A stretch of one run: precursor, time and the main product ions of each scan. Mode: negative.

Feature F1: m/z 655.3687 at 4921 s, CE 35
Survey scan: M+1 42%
423.2889;1.000, 424.3785;0.385, 405.2483;0.268, 406.2482;0.118, 261.1874;0.044, 249.2219;0.041, 610.2182;0.032, 187.1039;0.031

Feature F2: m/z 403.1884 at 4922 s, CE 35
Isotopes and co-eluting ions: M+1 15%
152.8889;1.000, 339.3311;0.243, 357.2237;0.176, 385.2850;0.116, 171.0675;0.101, 387.3108;0.035

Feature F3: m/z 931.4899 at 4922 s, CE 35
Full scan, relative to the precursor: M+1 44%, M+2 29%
870.6498;1.000, 839.6431;0.525, 649.0424;0.510, 917.1236;0.493, 863.4384;0.465, 621.3687;0.408, 728.9229;0.319, 819.1536;0.254, 641.3572;0.198, 887.6533;0.191, 885.1397;0.184, 895.6365;0.178, 916.2479;0.161, 651.0556;0.139, 596.7481;0.126, 715.2177;0.119, 856.0169;0.108, 751.4262;0.091, 600.7617;0.085, 909.6429;0.069

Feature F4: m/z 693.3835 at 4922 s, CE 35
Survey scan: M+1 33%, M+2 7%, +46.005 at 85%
461.3383;1.000, 675.4834;0.711, 225.1637;0.479, 443.1288;0.333, 249.1330;0.278, 365.7851;0.152, 457.2791;0.086, 443.7568;0.075, 523.9650;0.075, 439.4968;0.065, 565.2495;0.061, 672.8853;0.053, 207.0019;0.049, 609.3780;0.048, 409.5014;0.041

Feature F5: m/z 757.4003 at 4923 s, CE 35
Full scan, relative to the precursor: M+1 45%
739.2233;1.000, 711.3067;0.817, 600.5605;0.686, 717.5870;0.576, 631.7003;0.447, 672.4408;0.392, 669.2075;0.350, 547.4497;0.277, 426.2956;0.271, 714.4832;0.260, 521.3297;0.253, 413.1736;0.241, 557.4348;0.211, 639.6870;0.199, 644.6429;0.180, 686.1463;0.168, 700.0451;0.156, 487.5701;0.141, 693.7416;0.121, 675.3676;0.120, 389.3603;0.114, 725.2493;0.109

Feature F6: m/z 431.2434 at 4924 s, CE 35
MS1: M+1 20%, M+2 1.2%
144.9719;1.000, 145.9299;0.173, 285.2625;0.056

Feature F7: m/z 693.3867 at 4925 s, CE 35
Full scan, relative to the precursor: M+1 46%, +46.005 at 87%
461.2193;1.000, 675.4367;0.592, 225.1551;0.347, 443.3314;0.226, 647.3476;0.151, 669.6293;0.146, 249.1344;0.124, 207.1369;0.101, 252.8826;0.091, 263.1879;0.073, 573.0652;0.066, 416.0644;0.058, 338.3005;0.056, 633.8007;0.052, 289.0120;0.044, 545.0400;0.043, 615.0643;0.039, 399.2284;0.039, 291.2771;0.032

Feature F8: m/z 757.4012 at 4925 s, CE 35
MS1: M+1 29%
738.9302;1.000, 748.5723;0.354, 336.1374;0.305, 739.9158;0.286, 240.1098;0.232, 535.3712;0.232, 724.7595;0.190, 629.8492;0.185, 615.1672;0.160, 719.2311;0.152, 381.3339;0.136, 651.3106;0.126, 599.7956;0.124, 673.2441;0.123, 365.3591;0.114, 721.3822;0.113, 403.3649;0.071, 678.9534;0.067, 533.4471;0.060, 407.4265;0.043, 517.4802;0.040, 656.6961;0.039

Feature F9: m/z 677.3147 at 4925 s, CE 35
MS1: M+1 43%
659.2527;1.000, 249.2026;0.757, 617.5241;0.744, 441.3435;0.603, 383.1058;0.557, 631.1701;0.358, 484.3535;0.306, 633.2966;0.294, 269.0520;0.259, 505.5863;0.242, 445.3878;0.206, 568.8098;0.172, 561.3365;0.146, 374.9193;0.128, 495.1749;0.102, 313.8096;0.099, 597.5034;0.093, 601.5866;0.083, 650.1033;0.082, 468.3806;0.079, 427.0092;0.077, 401.4100;0.076

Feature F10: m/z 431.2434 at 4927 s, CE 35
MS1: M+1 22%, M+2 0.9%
144.9386;1.000, 146.0407;0.107, 285.2245;0.074, 162.9757;0.031

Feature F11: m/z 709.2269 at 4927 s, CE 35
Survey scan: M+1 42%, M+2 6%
471.2518;1.000, 515.1218;0.417, 691.1276;0.198, 665.4345;0.059, 663.3434;0.054, 378.4558;0.053, 459.1664;0.048, 645.2399;0.041, 586.1240;0.033

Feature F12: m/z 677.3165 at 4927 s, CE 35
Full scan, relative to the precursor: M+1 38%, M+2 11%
249.2558;1.000, 441.1353;0.502, 383.2001;0.497, 659.4481;0.458, 631.3530;0.328, 609.4688;0.202, 632.8726;0.201, 269.0231;0.194, 645.8575;0.151, 507.0466;0.147, 615.3446;0.144, 531.4068;0.132, 641.1413;0.123, 581.6548;0.110, 401.1897;0.108, 419.3657;0.108, 286.1815;0.089, 487.6962;0.079, 648.4536;0.072, 445.3080;0.066, 605.4776;0.066, 551.3005;0.059

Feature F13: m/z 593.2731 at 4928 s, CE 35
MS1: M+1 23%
315.1529;1.000, 299.0906;0.659, 240.9739;0.432, 223.1133;0.297, 277.3087;0.247, 284.0228;0.210, 333.0916;0.135, 419.3900;0.114, 281.0719;0.111, 557.5012;0.107, 488.1859;0.084, 547.4851;0.081, 387.1727;0.081, 508.9403;0.073, 473.0143;0.073, 413.3188;0.069, 546.6619;0.066, 493.3384;0.060, 438.2477;0.056, 410.3951;0.056, 497.5190;0.051, 321.3479;0.045

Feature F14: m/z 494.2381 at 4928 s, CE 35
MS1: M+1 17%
431.2993;1.000, 458.2173;0.493, 447.9388;0.487, 475.5830;0.436, 456.1724;0.351, 450.0841;0.337, 323.9449;0.318, 476.4130;0.309, 477.3725;0.229, 457.5186;0.217, 453.4335;0.206, 380.0839;0.172, 479.5019;0.172, 416.4125;0.168, 407.1479;0.103, 456.7921;0.102, 449.3327;0.084, 292.3080;0.077, 463.3438;0.076, 256.1388;0.067, 225.1703;0.065, 254.0803;0.062

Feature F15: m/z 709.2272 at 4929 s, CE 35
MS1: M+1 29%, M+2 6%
471.3334;1.000, 515.0248;0.910, 609.1538;0.170, 663.2971;0.137, 665.4067;0.107, 344.3035;0.082, 540.3683;0.068, 547.5544;0.063, 690.5093;0.062, 686.4884;0.054, 543.3888;0.053, 691.6033;0.053, 533.2378;0.053, 529.3503;0.052, 496.1545;0.049, 277.1103;0.037, 623.3333;0.035, 454.4855;0.035, 377.3094;0.034, 637.7274;0.033, 681.5081;0.032, 427.2099;0.031

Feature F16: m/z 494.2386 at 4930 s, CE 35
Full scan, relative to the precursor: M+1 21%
431.3848;1.000, 458.2616;0.672, 450.3601;0.530, 448.4598;0.387, 479.3816;0.320, 456.0079;0.296, 447.7965;0.256, 351.3233;0.204, 473.7547;0.202, 461.4862;0.166, 202.2146;0.156, 318.3428;0.073, 477.3752;0.070, 476.0266;0.068, 250.2545;0.056, 413.4485;0.055, 385.2611;0.053, 446.7922;0.053, 281.3151;0.050, 475.2742;0.043, 440.1320;0.040, 449.4342;0.038

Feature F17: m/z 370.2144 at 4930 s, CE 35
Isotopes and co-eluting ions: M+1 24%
228.1146;1.000, 352.2801;0.907, 202.1739;0.462, 205.1269;0.368, 227.0119;0.271, 342.3460;0.225, 229.2620;0.225, 285.2296;0.188, 355.3028;0.186, 220.2112;0.176, 219.2525;0.168, 203.2236;0.167, 255.2068;0.144, 148.9823;0.120, 287.2499;0.107, 309.1982;0.087, 257.2547;0.087, 213.0502;0.080, 325.8527;0.076, 324.1225;0.070, 313.1846;0.067, 256.0377;0.054

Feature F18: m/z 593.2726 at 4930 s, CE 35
315.2353;1.000, 241.0849;0.689, 299.1672;0.383, 277.3145;0.360, 223.2271;0.318, 575.2963;0.147, 473.2684;0.132, 547.3153;0.095, 453.1442;0.066, 525.1600;0.054, 533.0443;0.053, 333.1193;0.050, 353.1216;0.046, 587.6281;0.040, 337.1183;0.039, 340.9348;0.037, 492.0173;0.036, 557.3893;0.032

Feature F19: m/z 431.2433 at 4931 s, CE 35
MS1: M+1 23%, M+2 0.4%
144.9673;1.000, 145.9868;0.620, 387.0694;0.105, 147.0747;0.066, 286.2838;0.046, 164.0270;0.037, 163.1393;0.033, 152.9256;0.030

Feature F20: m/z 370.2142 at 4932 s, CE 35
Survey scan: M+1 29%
352.3075;1.000, 228.2172;0.861, 342.3983;0.395, 202.0929;0.362, 227.2081;0.260, 255.2444;0.215, 220.2358;0.210, 355.3833;0.209, 229.1740;0.182, 203.1696;0.178, 149.1006;0.175, 219.2297;0.140, 205.0754;0.135, 221.2122;0.134, 257.0742;0.118, 285.2607;0.109, 351.3205;0.094, 167.0978;0.073, 313.3431;0.070, 256.1013;0.065, 287.2400;0.057, 213.1066;0.057

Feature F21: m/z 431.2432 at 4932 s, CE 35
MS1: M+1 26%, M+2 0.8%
144.9815;1.000, 145.9747;0.558, 146.9417;0.079, 387.2111;0.071, 286.3208;0.066, 163.0602;0.038

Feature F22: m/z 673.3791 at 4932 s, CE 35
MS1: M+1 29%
627.2971;1.000, 484.9071;0.239, 655.1063;0.228, 391.4045;0.172, 629.4151;0.168, 626.4647;0.082, 656.2718;0.065, 589.3433;0.063, 652.8376;0.063, 234.9999;0.061, 545.6467;0.055, 393.0853;0.050, 611.1852;0.049, 543.0869;0.047, 522.2430;0.046, 604.1093;0.045, 667.6426;0.044, 568.4564;0.039, 601.5118;0.039, 475.6871;0.039, 628.3333;0.038, 549.5121;0.038

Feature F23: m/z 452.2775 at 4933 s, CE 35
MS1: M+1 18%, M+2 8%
255.2630;1.000, 409.3397;0.032

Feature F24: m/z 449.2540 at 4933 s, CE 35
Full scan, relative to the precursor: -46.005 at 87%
431.3803;1.000, 403.3593;0.044

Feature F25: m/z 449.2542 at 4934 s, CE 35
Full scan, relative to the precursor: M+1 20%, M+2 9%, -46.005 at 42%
431.3519;1.000, 403.2907;0.073, 152.8545;0.039, 405.4898;0.032

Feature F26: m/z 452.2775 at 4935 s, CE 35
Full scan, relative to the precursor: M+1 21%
409.4919;1.000, 307.2944;0.567, 145.0782;0.500, 214.1407;0.497, 434.1131;0.483, 406.4865;0.285, 289.2092;0.249, 305.1396;0.223, 353.2468;0.108, 163.0711;0.104, 391.8034;0.094, 361.1723;0.091, 153.1023;0.076, 437.3586;0.074, 407.3540;0.072, 434.8145;0.068, 448.2189;0.067, 410.4407;0.059, 155.9420;0.057, 416.2569;0.050, 220.2116;0.034, 384.8376;0.032

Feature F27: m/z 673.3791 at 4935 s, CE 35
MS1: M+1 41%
627.2989;1.000, 485.1700;0.507, 391.4340;0.207, 249.2134;0.080, 628.8473;0.053, 625.4324;0.052, 623.6985;0.049, 650.8841;0.046, 643.4018;0.042, 488.2193;0.038, 544.7247;0.038, 634.9270;0.032, 630.2667;0.032, 515.4926;0.031

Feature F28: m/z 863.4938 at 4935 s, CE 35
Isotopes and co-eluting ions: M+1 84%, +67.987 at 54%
462.5469;1.000, 690.9402;0.804, 816.4514;0.788, 677.6780;0.779, 717.1447;0.747, 308.3553;0.667, 817.7087;0.605, 606.5146;0.603, 513.2596;0.533, 339.3854;0.530, 845.5961;0.479, 827.3926;0.468, 857.8578;0.463, 452.2251;0.423, 765.7808;0.415, 775.1191;0.404, 652.1877;0.378, 739.7538;0.377, 693.5212;0.348, 795.7064;0.336, 800.4146;0.269, 803.6226;0.269

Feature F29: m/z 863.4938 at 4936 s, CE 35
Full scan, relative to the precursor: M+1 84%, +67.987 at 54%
846.5490;1.000, 818.6053;0.930, 804.7404;0.872, 694.6851;0.768, 722.5070;0.667, 819.9933;0.660, 826.3787;0.568, 771.8466;0.550, 357.3567;0.545, 788.6365;0.492, 696.3791;0.475, 801.5747;0.457, 718.4905;0.435, 602.4006;0.381, 495.5644;0.342, 780.5130;0.313, 827.3006;0.312, 386.2645;0.307, 802.7606;0.294, 773.6210;0.266, 806.6435;0.266, 344.0137;0.235

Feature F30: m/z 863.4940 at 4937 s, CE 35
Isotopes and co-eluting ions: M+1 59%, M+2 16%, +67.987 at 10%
556.7197;1.000, 749.4830;0.745, 844.5779;0.519, 816.8439;0.498, 715.5262;0.446, 703.6307;0.358, 691.4770;0.330, 819.6941;0.327, 375.0294;0.306, 299.1932;0.268, 743.5616;0.244, 695.3019;0.220, 663.2385;0.215, 726.9299;0.209, 523.1357;0.208, 815.7327;0.192, 606.4210;0.184, 791.8134;0.184, 561.2382;0.183, 709.6550;0.175, 789.6053;0.171, 721.0609;0.143

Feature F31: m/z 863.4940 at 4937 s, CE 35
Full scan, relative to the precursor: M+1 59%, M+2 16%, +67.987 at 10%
804.6380;1.000, 846.3096;0.854, 845.4913;0.688, 793.1494;0.594, 803.2230;0.562, 781.9255;0.398, 572.3321;0.358, 511.4372;0.283, 846.9435;0.265, 506.7650;0.249, 711.3161;0.137, 361.4157;0.128, 828.6916;0.094, 660.6153;0.076

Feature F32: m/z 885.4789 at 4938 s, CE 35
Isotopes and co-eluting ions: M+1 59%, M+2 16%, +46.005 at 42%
453.3045;1.000, 307.1471;0.062

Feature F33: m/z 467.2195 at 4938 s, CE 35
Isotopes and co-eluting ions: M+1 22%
449.2417;1.000, 431.4137;0.820, 450.4221;0.148, 423.4154;0.120, 403.4137;0.069, 421.3639;0.052, 379.1959;0.044, 420.1859;0.033, 451.7133;0.032, 211.1522;0.031, 297.9395;0.030

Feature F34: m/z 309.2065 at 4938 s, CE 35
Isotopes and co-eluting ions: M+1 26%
291.3265;1.000, 154.9704;0.097, 193.1460;0.086, 171.1162;0.076, 265.2811;0.063, 137.0508;0.053, 247.3029;0.035, 209.0533;0.031

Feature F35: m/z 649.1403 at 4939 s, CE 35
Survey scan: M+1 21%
605.3278;1.000, 631.4702;0.133, 628.5944;0.064, 205.0538;0.063, 485.2550;0.049, 617.2099;0.049, 629.2305;0.046, 633.6616;0.042, 602.9724;0.037, 447.4302;0.036, 285.3423;0.034, 441.4176;0.032, 587.3264;0.032, 366.1870;0.031

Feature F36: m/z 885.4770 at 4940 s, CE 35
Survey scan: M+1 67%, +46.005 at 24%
453.2913;1.000, 307.2429;0.039

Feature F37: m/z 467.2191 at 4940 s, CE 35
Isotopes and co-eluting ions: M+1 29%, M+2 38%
449.5247;1.000, 450.5030;0.301, 421.3663;0.297, 431.5074;0.272, 448.7587;0.169, 451.3112;0.121, 430.8394;0.105, 407.4241;0.069, 423.4064;0.062, 393.8883;0.050, 365.3341;0.045, 425.4160;0.043, 325.3623;0.040, 270.2202;0.038, 420.2503;0.037

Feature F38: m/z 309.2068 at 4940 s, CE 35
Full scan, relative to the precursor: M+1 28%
291.2234;1.000, 193.1263;0.128, 155.0668;0.102, 171.0188;0.083, 265.2661;0.075, 137.0901;0.048, 209.1302;0.041, 263.1472;0.036, 247.2972;0.035

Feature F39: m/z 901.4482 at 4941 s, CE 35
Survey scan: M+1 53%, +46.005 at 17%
469.2830;1.000, 323.2943;0.040

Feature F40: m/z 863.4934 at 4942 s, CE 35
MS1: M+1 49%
719.7725;1.000, 821.2054;0.954, 819.3836;0.696, 550.3351;0.621, 787.5347;0.583, 609.0757;0.527, 768.9016;0.491, 828.3215;0.469, 822.3481;0.467, 722.4390;0.407, 847.8189;0.374, 777.6237;0.370, 487.1150;0.296, 837.6552;0.259, 829.2995;0.240, 429.1664;0.185, 559.6025;0.166, 618.1873;0.129, 805.0335;0.120

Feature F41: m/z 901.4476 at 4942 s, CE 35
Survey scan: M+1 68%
469.2862;1.000

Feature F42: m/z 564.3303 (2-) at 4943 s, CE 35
504.3163;1.000, 270.1479;0.089, 269.1559;0.057, 279.4282;0.030

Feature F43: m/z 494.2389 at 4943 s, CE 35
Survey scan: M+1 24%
431.1105;1.000, 432.4088;0.897, 477.4062;0.265, 255.2098;0.255, 449.1783;0.170, 204.2209;0.136, 451.9992;0.128, 453.3318;0.114, 479.2969;0.106, 458.3840;0.093, 457.0759;0.079, 427.8755;0.077, 369.1635;0.074, 448.1660;0.070, 476.4087;0.070, 451.1896;0.060, 349.1297;0.058, 273.1951;0.047, 393.1670;0.046, 407.4354;0.040, 243.1141;0.040

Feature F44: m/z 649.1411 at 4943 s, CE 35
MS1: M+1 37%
605.2792;1.000, 603.4506;0.219, 631.6119;0.157, 564.5671;0.093, 531.0101;0.090, 241.2103;0.066, 630.9678;0.063, 480.4518;0.062, 589.1781;0.060, 577.1939;0.058, 447.5480;0.051, 310.7271;0.048, 553.2324;0.045, 476.5594;0.038, 612.4261;0.037, 621.2381;0.035, 607.4836;0.034, 369.4137;0.031

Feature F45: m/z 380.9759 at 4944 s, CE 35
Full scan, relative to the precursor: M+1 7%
231.0208;1.000, 118.9461;0.982, 169.0273;0.560, 337.1678;0.237, 281.3053;0.235, 321.1583;0.235, 363.4491;0.188, 193.1509;0.157, 335.3207;0.152, 319.3957;0.129, 265.2930;0.110, 243.1241;0.102, 353.2604;0.079, 362.8031;0.077, 181.0627;0.070, 305.3069;0.067, 344.3959;0.057, 334.3363;0.056, 292.2953;0.054, 327.3864;0.051, 339.4016;0.044, 182.9140;0.038

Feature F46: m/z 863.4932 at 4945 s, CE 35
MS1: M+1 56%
539.4576;1.000, 846.6566;0.973, 847.6201;0.802, 632.6286;0.694, 821.4970;0.675, 720.4826;0.640, 829.4021;0.490, 659.5412;0.446, 311.7278;0.394, 787.2482;0.394, 800.7526;0.378, 828.6929;0.343, 361.1487;0.314, 545.5048;0.314, 791.4797;0.307, 513.2915;0.306, 487.7290;0.293, 674.0938;0.256, 789.7787;0.248, 595.4710;0.242, 807.5287;0.233, 535.2568;0.190

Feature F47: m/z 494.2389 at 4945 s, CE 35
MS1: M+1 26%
431.1080;1.000, 432.2917;0.908, 456.1478;0.388, 377.1962;0.328, 450.8555;0.314, 476.6997;0.172, 477.5338;0.165, 457.3059;0.159, 452.8001;0.156, 347.1784;0.112, 255.3078;0.099, 414.3612;0.070, 380.2006;0.068, 459.3605;0.065, 463.3806;0.054, 387.0629;0.048, 349.2830;0.045, 239.0187;0.043, 375.3340;0.039, 386.3443;0.037, 410.2877;0.031, 363.3861;0.031

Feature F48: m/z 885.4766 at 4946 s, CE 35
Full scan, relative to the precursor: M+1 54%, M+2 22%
453.2673;1.000, 454.3766;0.433, 307.2118;0.053, 308.2269;0.036

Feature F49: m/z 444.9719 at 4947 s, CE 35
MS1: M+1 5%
381.0516;1.000

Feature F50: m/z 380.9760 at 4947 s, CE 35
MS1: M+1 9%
118.9383;1.000, 169.0094;0.796, 231.0770;0.737, 363.3545;0.294, 321.1892;0.104, 281.3059;0.077, 249.1260;0.076, 255.2364;0.065, 336.7971;0.060, 298.3322;0.060, 331.0419;0.058, 207.0675;0.052, 362.1173;0.049, 339.2177;0.047, 361.1786;0.046, 233.2942;0.041, 180.9471;0.041, 312.1333;0.038, 283.3179;0.035, 365.2928;0.033, 141.1158;0.030

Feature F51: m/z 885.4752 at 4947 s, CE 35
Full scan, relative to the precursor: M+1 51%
453.2928;1.000, 454.3104;0.638, 307.2849;0.102, 305.2603;0.062, 424.3436;0.032

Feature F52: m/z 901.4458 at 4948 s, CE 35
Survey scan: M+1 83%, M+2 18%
469.2667;1.000, 470.2807;0.832, 756.3560;0.071, 425.2415;0.048, 321.3759;0.037, 323.2387;0.031

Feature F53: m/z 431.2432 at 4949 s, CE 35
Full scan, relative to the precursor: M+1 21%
144.9374;1.000, 285.2859;0.057, 163.0369;0.040

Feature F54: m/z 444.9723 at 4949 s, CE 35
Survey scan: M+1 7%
381.1394;1.000

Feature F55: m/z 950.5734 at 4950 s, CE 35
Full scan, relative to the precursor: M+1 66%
431.3319;1.000, 504.3729;0.736, 891.5524;0.131, 279.2670;0.108, 441.4124;0.053, 563.1829;0.048, 771.9756;0.048, 600.8514;0.040, 308.3053;0.038, 932.2551;0.036, 883.3530;0.035, 866.2265;0.033

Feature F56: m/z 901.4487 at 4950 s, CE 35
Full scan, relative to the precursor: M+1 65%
469.3009;1.000, 470.3850;0.410, 755.4579;0.042

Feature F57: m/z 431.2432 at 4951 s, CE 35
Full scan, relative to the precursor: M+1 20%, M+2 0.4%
144.9048;1.000, 285.2758;0.056, 413.3045;0.031

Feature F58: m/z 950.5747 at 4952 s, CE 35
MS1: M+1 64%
431.2969;1.000, 504.2862;0.474, 279.2758;0.124, 905.8969;0.093, 891.4219;0.061, 932.5239;0.046

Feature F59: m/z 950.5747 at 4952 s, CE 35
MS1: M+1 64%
431.2420;1.000, 504.3126;0.894, 432.1956;0.685, 505.5880;0.606, 915.2578;0.178, 905.0454;0.167, 933.5698;0.159, 719.7025;0.119, 279.2926;0.117, 891.4678;0.089, 919.4964;0.083, 689.5076;0.076, 856.8779;0.071, 634.3450;0.059, 866.3060;0.054, 700.6555;0.048, 453.3818;0.042, 509.2931;0.039, 923.5859;0.038, 518.9436;0.032

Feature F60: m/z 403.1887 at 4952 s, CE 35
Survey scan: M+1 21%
152.9196;1.000, 339.3718;0.113, 385.4270;0.098, 170.9500;0.060, 357.3507;0.048

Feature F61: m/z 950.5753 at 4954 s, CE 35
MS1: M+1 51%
431.3763;1.000, 504.3664;0.780, 432.3746;0.779, 505.5466;0.536, 933.3972;0.202, 279.3297;0.172, 892.5474;0.147, 923.0690;0.093, 682.4398;0.081, 280.2663;0.077, 907.5057;0.057, 867.4843;0.053, 806.4045;0.047, 525.6771;0.045, 581.3132;0.044, 825.7195;0.040

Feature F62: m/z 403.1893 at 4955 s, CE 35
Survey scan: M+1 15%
152.9825;1.000, 170.9969;0.073, 357.2310;0.068

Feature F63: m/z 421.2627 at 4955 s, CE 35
357.3363;1.000, 403.0632;0.239, 339.3656;0.226, 374.6714;0.166, 325.3330;0.118, 377.4415;0.114, 321.7153;0.095, 317.0984;0.092, 334.8064;0.071, 359.4114;0.064, 387.3579;0.052, 286.3565;0.045, 293.1117;0.041, 375.2823;0.041, 213.2193;0.036, 305.0280;0.032

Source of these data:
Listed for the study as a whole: Petroselinum crispum, blank sample
Instrument: LTQ-FT (Thermo Fisher Scientific)
Sample: organism: Petroselinum crispum; treatment: cultivation shelf grown; tissue: shoot; cultivar: Paramount
Data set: LC-MS analysis of parsley
